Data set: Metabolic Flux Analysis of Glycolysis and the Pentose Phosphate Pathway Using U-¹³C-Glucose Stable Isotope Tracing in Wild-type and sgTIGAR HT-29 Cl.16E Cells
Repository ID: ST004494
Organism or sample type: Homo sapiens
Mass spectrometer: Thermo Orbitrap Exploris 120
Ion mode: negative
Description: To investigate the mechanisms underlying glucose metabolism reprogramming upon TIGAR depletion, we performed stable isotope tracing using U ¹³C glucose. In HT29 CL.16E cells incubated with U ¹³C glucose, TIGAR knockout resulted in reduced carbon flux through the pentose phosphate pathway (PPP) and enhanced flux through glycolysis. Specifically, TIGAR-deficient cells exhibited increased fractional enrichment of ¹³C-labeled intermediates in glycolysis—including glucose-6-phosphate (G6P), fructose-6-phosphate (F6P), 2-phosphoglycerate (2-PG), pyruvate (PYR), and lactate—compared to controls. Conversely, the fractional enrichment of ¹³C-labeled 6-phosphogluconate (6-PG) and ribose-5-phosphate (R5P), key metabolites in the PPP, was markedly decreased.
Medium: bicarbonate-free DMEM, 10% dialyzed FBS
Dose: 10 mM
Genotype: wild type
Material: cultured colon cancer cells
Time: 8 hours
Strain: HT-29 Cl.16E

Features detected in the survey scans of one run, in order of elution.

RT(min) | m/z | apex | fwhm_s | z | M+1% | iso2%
4.10 | 224.9589 | 4.5e5 | 2 | - | - | -
4.10 | 300.0395 | 3.1e5 | 2 | - | - | -
4.10 | 215.0398 | 2.4e5 | 1 | - | - | -
4.10 | 277.0477 | 2.0e5 | 1 | - | - | -
4.11 | 75.0088 | 8.8e5 | 2 | - | - | -
4.11 | 149.0455 | 4.6e5 | 4 | - | - | -
4.11 | 126.0116 | 2.2e5 | 1 | - | - | -
4.11 | 118.9926 | 2.7e5 | 18 | - | - | -
4.11 | 293.0327 | 5.8e5 | 3 | - | - | -
4.11 | 112.0517 | 5.5e5 | 16 | - | - | -
4.11 | 596.9450 | 4.9e5 | 2 | - | - | -
4.11 | 154.0624 | 4.6e5 | 2 | - | - | -
4.11 | 743.9421 | 2.4e5 | 2 | - | - | -
4.11 | 90.0466 | 2.1e5 | 1 | - | - | -
4.11 | 612.9189 | 2.0e5 | 1 | - | - | -
4.12 | 121.0328 | 6.0e5 | 2 | - | - | -
4.12 | 433.9745 | 5.8e5 | 2 | - | - | -
4.12 | 138.0400 | 4.9e5 | 3 | - | - | -
4.12 | 574.9632 | 3.1e5 | 2 | - | - | -
4.12 | 449.9486 | 2.0e5 | 2 | - | - | -
4.12 | 134.8947 | 1.3e6 | 1 | - | - | -
4.12 | 92.0345 | 1.0e6 | 7 | - | - | -
4.12 | 499.0514 | 5.1e5 | 1 | - | - | -
4.12 | 117.0194 | 4.8e5 | 3 | - | - | -
4.12 | 179.0561 | 4.1e5 | 7 | - | - | -
4.12 | 537.0074 | 4.0e5 | 2 | - | - | -
4.12 | 136.8917 | 3.9e5 | 1 | - | - | -
4.12 | 134.0472 | 3.3e5 | 3 | - | - | -
4.12 | 133.0142 | 3.2e5 | 2 | - | - | -
4.12 | 221.9658 | 3.1e5 | 2 | - | - | -
4.12 | 411.9925 | 3.1e5 | 2 | - | - | -
4.12 | 158.9391 | 2.9e5 | 2 | - | - | -
4.12 | 374.0366 | 2.9e5 | 2 | - | - | -
4.12 | 205.9221 | 2.4e5 | 1 | - | - | -
4.12 | 105.0194 | 2.2e5 | 3 | - | - | -
4.12 | 253.1445 | 2.0e5 | 3 | - | - | -
4.12 | 809.0184 | 2.0e5 | 1 | - | - | -
4.12 | 256.2363 | 2.0e5 | 17 | - | - | -
4.13 | 249.0220 | 1.7e6 | 2 | - | - | -
4.13 | 580.9711 | 7.7e5 | 2 | - | - | -
4.13 | 521.0332 | 6.5e5 | 1 | - | - | -
4.13 | 558.9893 | 5.8e5 | 2 | - | - | -
4.13 | 396.0185 | 4.2e5 | 2 | - | - | -
4.13 | 505.1063 | 2.9e5 | 1 | - | - | -
4.13 | 120.0316 | 2.5e5 | 2 | - | - | -
4.13 | 193.0822 | 2.3e5 | 1 | - | - | -
4.13 | 777.1173 | 2.0e5 | 1 | - | - | -
4.13 | 771.0627 | 1.9e5 | 1 | - | - | -
4.13 | 543.0151 | 5.8e5 | 1 | - | - | -
4.13 | 440.0294 | 2.9e5 | 2 | - | - | -
4.13 | 727.9680 | 2.7e5 | 2 | - | - | -
4.13 | 199.0386 | 2.7e5 | 2 | - | - | -
4.13 | 793.0451 | 2.1e5 | 1 | - | - | -
4.14 | 125.0067 | 1.7e6 | 2 | - | - | -
4.14 | 418.0004 | 1.1e6 | 2 | - | - | -
4.14 | 442.1330 | 9.3e5 | 1 | - | - | -
4.14 | 564.9969 | 9.1e5 | 1 | - | - | -
4.14 | 125.0044 | 8.9e5 | 1 | - | - | -
4.14 | 364.0916 | 7.4e5 | 1 | - | - | -
4.14 | 106.9808 | 4.3e5 | 1 | - | - | -
4.14 | 711.9938 | 4.1e5 | 1 | - | - | -
4.14 | 81.9531 | 2.7e5 | 1 | - | - | -
4.14 | 80.9652 | 2.2e5 | 1 | - | - | -
4.14 | 176.0277 | 1.3e6 | 1 | - | - | -
4.14 | 279.0543 | 9.3e5 | 1 | - | - | -
4.14 | 85.0043 | 6.5e5 | 17 | - | - | -
4.14 | 181.9658 | 6.4e5 | 1 | - | - | -
4.14 | 167.0655 | 6.3e5 | 2 | - | - | -
4.14 | 259.0478 | 5.3e5 | 1 | - | - | -
4.14 | 119.0169 | 5.3e5 | 1 | - | - | -
4.14 | 161.0453 | 5.3e5 | 1 | - | - | -
4.14 | 93.0547 | 3.3e5 | 1 | - | - | -
4.14 | 92.0474 | 2.4e5 | 1 | - | - | -
4.15 | 441.0649 | 1.2e6 | 1 | - | - | -
4.15 | 112.0516 | 1.1e6 | 2 | - | - | -
4.15 | 408.1080 | 1.1e6 | 1 | - | - | -
4.15 | 359.0617 | 5.2e5 | 1 | - | - | -
4.15 | 523.0679 | 1.4e6 | 1 | - | - | -
4.15 | 662.0618 | 1.2e6 | 1 | - | - | -
4.15 | 744.0652 | 1.1e6 | 1 | - | - | -
4.15 | 993.0834 | 2.0e6 | 1 | - | - | -
4.15 | 950.0923 | 1.3e6 | 1 | - | - | -
4.15 | 485.0033 | 6.7e5 | 2 | - | - | -
4.15 | 73.8973 | 6.4e5 | 1 | - | - | -
4.16 | 772.9969 | 1.6e6 | 5 | - | - | -
4.16 | 537.0166 | 1.6e6 | 6 | - | - | -
4.16 | 201.0255 | 1.3e6 | 4 | - | - | -
4.16 | 528.9848 | 1.1e6 | 5 | - | - | -
4.16 | 198.9755 | 1.5e6 | 4 | - | - | -
4.16 | 447.0348 | 9.7e5 | 1 | - | - | -
4.17 | 124.0018 | 6.1e5 | 2 | - | - | -
4.17 | 209.0043 | 1.0e6 | 3 | - | - | -
4.17 | 829.9618 | 7.3e5 | 4 | - | - | -
4.18 | 291.0075 | 1.8e6 | 6 | - | - | -
4.18 | 446.9816 | 1.2e6 | 3 | - | - | -
4.18 | 822.0054 | 1.1e6 | 2 | - | - | -
4.18 | 692.9909 | 9.6e5 | 5 | - | - | -
4.18 | 427.0190 | 8.1e5 | 2 | - | - | -
4.18 | 76.2560 | 6.7e5 | 2 | - | - | -
4.18 | 619.0194 | 1.7e6 | 5 | - | - | -
